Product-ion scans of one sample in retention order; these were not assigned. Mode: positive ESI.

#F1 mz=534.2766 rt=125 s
strong (>30%): 433.1546 534.2776
medium (5-30%): 377.0887 478.2097 489.2162
weak (<5%): 119.0843 120.0895 321.0351

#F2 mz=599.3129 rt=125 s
strong (>30%): 531.2739 599.3121
medium (5-30%): 69.0465 119.0849 219.1721 397.2003
weak (<5%): 133.0655 263.1242 411.1789 470.2272

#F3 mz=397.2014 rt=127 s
strong (>30%): 119.0852 397.2029
medium (5-30%): 135.0789 197.1275 263.1224 263.1347 287.1378 379.3136
weak (<5%): 107.0866 380.3284

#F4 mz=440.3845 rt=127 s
strong (>30%): 423.3582 440.3840
medium (5-30%): 89.0608 133.0844 134.0903 239.1470 240.1520 241.1543 387.3310 405.3321

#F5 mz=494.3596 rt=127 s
strong (>30%): 434.1557 494.3579
medium (5-30%): 336.1792 377.0959 378.0955 433.1543
weak (<5%): 223.0516 272.2111 280.1181 322.0328

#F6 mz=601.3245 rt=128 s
strong (>30%): 601.3248
medium (5-30%): 71.0619
weak (<5%): 119.0861 411.1901 415.2515 416.2596 532.2790 533.2836 583.3834 599.4022

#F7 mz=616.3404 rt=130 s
strong (>30%): 557.1577 616.3393
medium (5-30%): 86.0719 337.2306 441.3165 453.3678 469.3550 556.2661 581.3779 581.4106

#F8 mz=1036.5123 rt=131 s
strong (>30%): 531.2734 548.2975 1036.5042
medium (5-30%): 397.1986

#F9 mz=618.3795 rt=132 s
strong (>30%): 88.1120 618.3801
weak (<5%): 531.2766 558.4466

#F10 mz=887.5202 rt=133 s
strong (>30%): 399.3072
medium (5-30%): 546.3491 547.3474 631.3418 846.6342 887.5273
weak (<5%): 631.4332 856.5869

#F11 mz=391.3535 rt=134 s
strong (>30%): 149.0223 391.3537
medium (5-30%): 59.0624 167.0333 279.1583

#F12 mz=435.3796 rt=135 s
strong (>30%): 59.0618 377.1918 400.3322 417.3390
medium (5-30%): 183.0393 228.9916 399.3212 399.3322 417.2735 417.3671

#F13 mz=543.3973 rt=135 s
strong (>30%): 104.1066 506.3582 513.8097
medium (5-30%): 162.9447 341.3049 447.2203 459.2134 506.2794 507.3571 514.3171

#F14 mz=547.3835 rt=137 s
strong (>30%): 488.2838
medium (5-30%): 104.1071 342.3086 487.2807
weak (<5%): 146.9811

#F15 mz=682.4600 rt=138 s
strong (>30%): 554.3353 622.3406 682.4553
medium (5-30%): 104.1069 543.3423 554.8380 562.3184 605.1899
weak (<5%): 664.2654

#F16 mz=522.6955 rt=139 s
strong (>30%): 184.0746 504.3529 504.4098
medium (5-30%): 104.1075 468.3795 486.3802 487.3036 487.4220 505.4280 506.3583

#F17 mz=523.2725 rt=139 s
strong (>30%): 505.4255 523.2747
medium (5-30%): 59.0619 184.0711 463.2814 463.3269 469.4069 506.3571
weak (<5%): 331.1530 487.4228

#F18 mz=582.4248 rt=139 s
strong (>30%): 524.3712
medium (5-30%): 184.0726 506.3607 582.4250

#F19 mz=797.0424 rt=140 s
strong (>30%): 524.3721 546.3504
medium (5-30%): 184.0728 487.2776 525.3716 547.3588 797.0458

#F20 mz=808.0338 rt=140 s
strong (>30%): 546.3519
medium (5-30%): 487.2788 547.3548 808.0334

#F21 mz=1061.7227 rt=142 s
strong (>30%): 546.3546 1053.7454 1061.7358
medium (5-30%): 487.2805 530.3799 547.3551 1054.7574
weak (<5%): 524.3677 1047.7428

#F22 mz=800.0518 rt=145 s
strong (>30%): 546.3536 800.0508
medium (5-30%): 471.3109 487.2841 530.3770 530.4012 531.3851 547.3312 547.3671 783.3890

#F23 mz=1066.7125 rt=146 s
strong (>30%): 546.3564 1066.7284
medium (5-30%): 487.2731 524.3742 547.3540 1006.6702 1006.7283
weak (<5%): 548.3537 1006.5235

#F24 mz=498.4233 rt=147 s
strong (>30%): 498.4260
medium (5-30%): 133.0850 283.1734 284.1784 285.1801 481.4023
weak (<5%): 89.0593 134.0897 177.1108 463.3780

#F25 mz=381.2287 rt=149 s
strong (>30%): 321.2107

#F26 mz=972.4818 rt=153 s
strong (>30%): 637.3060 654.3332
medium (5-30%): 581.2432 638.3107 655.3366 972.4821

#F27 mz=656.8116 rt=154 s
strong (>30%): 583.2480 584.2514 637.3040 639.3114 640.3145
medium (5-30%): 581.2427 582.2434 638.3109 654.3325 656.8083

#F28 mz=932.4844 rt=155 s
strong (>30%): 637.3066 654.3330
medium (5-30%): 581.2418 932.4850

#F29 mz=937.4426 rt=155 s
strong (>30%): 301.1403 659.2877 937.4410
weak (<5%): 637.3031

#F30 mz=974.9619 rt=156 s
strong (>30%): 637.3045 659.2889 974.9615
medium (5-30%): 581.2368 638.3067 639.3116 654.3303 660.2903
weak (<5%): 655.3381

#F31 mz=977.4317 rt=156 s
strong (>30%): 659.2849 977.4372
medium (5-30%): 660.2886

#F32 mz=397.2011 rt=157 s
strong (>30%): 119.0863 397.2022
medium (5-30%): 133.0633 263.1282
weak (<5%): 135.0765 199.1106 315.2293 337.1876 379.2979 379.3599

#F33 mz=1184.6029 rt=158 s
strong (>30%): 531.2749 1184.6042
medium (5-30%): 397.2015 548.3015 637.3047

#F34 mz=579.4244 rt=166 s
strong (>30%): 301.1406 579.4263
medium (5-30%): 561.4871 570.9132

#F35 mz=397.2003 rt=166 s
strong (>30%): 119.0854 263.1301
medium (5-30%): 133.0631 135.0738 337.2633 337.2936 352.3136 365.2742 379.2738 379.2986

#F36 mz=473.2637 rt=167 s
strong (>30%): 473.2681
medium (5-30%): 59.0623 301.1396
weak (<5%): 88.1137 195.1053 209.0802 391.2204 413.2525 415.2728 455.3281

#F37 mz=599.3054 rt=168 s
strong (>30%): 531.2772
medium (5-30%): 59.0628 69.0463 119.0860 263.1234 411.1820 545.4967 581.4470 581.4882 581.5154

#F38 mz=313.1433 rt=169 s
strong (>30%): 91.0539 149.0220 205.0855 313.1442
medium (5-30%): 281.2394

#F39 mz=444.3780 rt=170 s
strong (>30%): 391.3548 409.3602 444.3766
medium (5-30%): 59.0638 281.2441 367.3213 395.3480 408.3931 427.3549 427.3872

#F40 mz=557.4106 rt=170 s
strong (>30%): 540.2568
medium (5-30%): 159.0807 484.1971 521.4545 539.4447 557.4164
weak (<5%): 160.0813 175.0117

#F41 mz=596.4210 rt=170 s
strong (>30%): 403.3585 561.4879 596.4194
medium (5-30%): 137.0583 279.2294 525.4562 543.3652 543.4775 578.4825 579.4894

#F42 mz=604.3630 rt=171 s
strong (>30%): 604.3682
medium (5-30%): 74.0992 177.1259 323.2733 324.2816 326.2741 441.3430 531.2568 569.4269 587.4320

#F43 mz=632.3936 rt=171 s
strong (>30%): 102.1269 469.3615 597.4550
medium (5-30%): 101.0722 101.1084 281.2456 359.1747 426.3154 441.3187 531.2812

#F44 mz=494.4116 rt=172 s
strong (>30%): 283.2599 433.2612 441.3702 459.3840 476.2311 477.3084 477.3986
medium (5-30%): 431.3941 434.1496 434.1812

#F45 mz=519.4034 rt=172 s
strong (>30%): 519.3985
medium (5-30%): 239.1621 303.2261 382.3094 475.3760
weak (<5%): 159.0601 381.3040 442.3269 484.3866 502.4042

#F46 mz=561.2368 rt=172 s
strong (>30%): 561.2401
weak (<5%): 88.1147 279.2415 283.1147 335.2888 505.1797 525.4714 543.4747

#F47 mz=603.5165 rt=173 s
strong (>30%): 603.5131
medium (5-30%): 323.2775
weak (<5%): 305.2696 325.2665 435.1707 440.3414 543.3741 562.2399 585.4830

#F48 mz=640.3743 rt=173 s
strong (>30%): 640.3745
medium (5-30%): 102.1274 605.4152
weak (<5%): 101.1086 441.3098 580.3188 580.3568 605.5149 623.4816 623.5239

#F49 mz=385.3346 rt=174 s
strong (>30%): 59.0634 385.3361
medium (5-30%): 88.1095 102.1331 308.1797 310.3134 324.3300 324.9470 367.3236 367.3409

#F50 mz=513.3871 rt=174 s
strong (>30%): 513.3922
medium (5-30%): 89.0615 133.0861 177.1126 327.2051 328.2135 478.3980 495.4060 504.8702 505.3749

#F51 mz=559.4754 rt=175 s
strong (>30%): 559.4687
medium (5-30%): 59.0619 542.2684
weak (<5%): 119.0868 301.1389 412.3290 426.3296 503.1254 503.1474 542.3517

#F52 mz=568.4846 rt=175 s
strong (>30%): 515.4532 533.4582 551.4697 568.4772
medium (5-30%): 279.2231 301.2872 401.3480 417.3771 497.4426
weak (<5%): 377.3485

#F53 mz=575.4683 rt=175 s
strong (>30%): 433.1548 575.4648
medium (5-30%): 149.0223 150.0263 205.0838 279.1583 280.1608 335.1789 539.4390 557.4559

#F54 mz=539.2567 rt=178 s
strong (>30%): 522.4232 539.2620
medium (5-30%): 131.0819 159.0796 231.0758 261.1114 483.2021 504.3628 504.4196 522.4389

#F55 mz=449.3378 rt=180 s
strong (>30%): 449.3398
medium (5-30%): 59.0629 431.3574
weak (<5%): 289.2762 403.3626 413.3364 417.3044 431.4134 432.3629

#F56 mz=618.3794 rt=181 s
strong (>30%): 618.3808
medium (5-30%): 88.1126 531.2669
weak (<5%): 119.0866 337.2239 337.2376 435.1616 558.3627 583.4127 583.4396

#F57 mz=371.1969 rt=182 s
strong (>30%): 59.0617 325.3293 371.1966
medium (5-30%): 57.0688 88.1149 129.0569 268.9832 326.3319 353.3012 354.3004

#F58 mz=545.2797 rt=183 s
strong (>30%): 435.1691 545.2807
medium (5-30%): 183.0409 229.0038 379.1006 379.1190

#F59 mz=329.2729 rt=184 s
strong (>30%): 91.0556 98.9835 149.0192 174.9912 251.0005 252.9961 312.3044
medium (5-30%): 205.0895 268.2683 312.2873

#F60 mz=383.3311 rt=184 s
strong (>30%): 301.1400 383.3260
weak (<5%): 157.0975 309.2198 323.2413 325.2798

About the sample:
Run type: pooled QC
Method: QTOF positive mode
Project: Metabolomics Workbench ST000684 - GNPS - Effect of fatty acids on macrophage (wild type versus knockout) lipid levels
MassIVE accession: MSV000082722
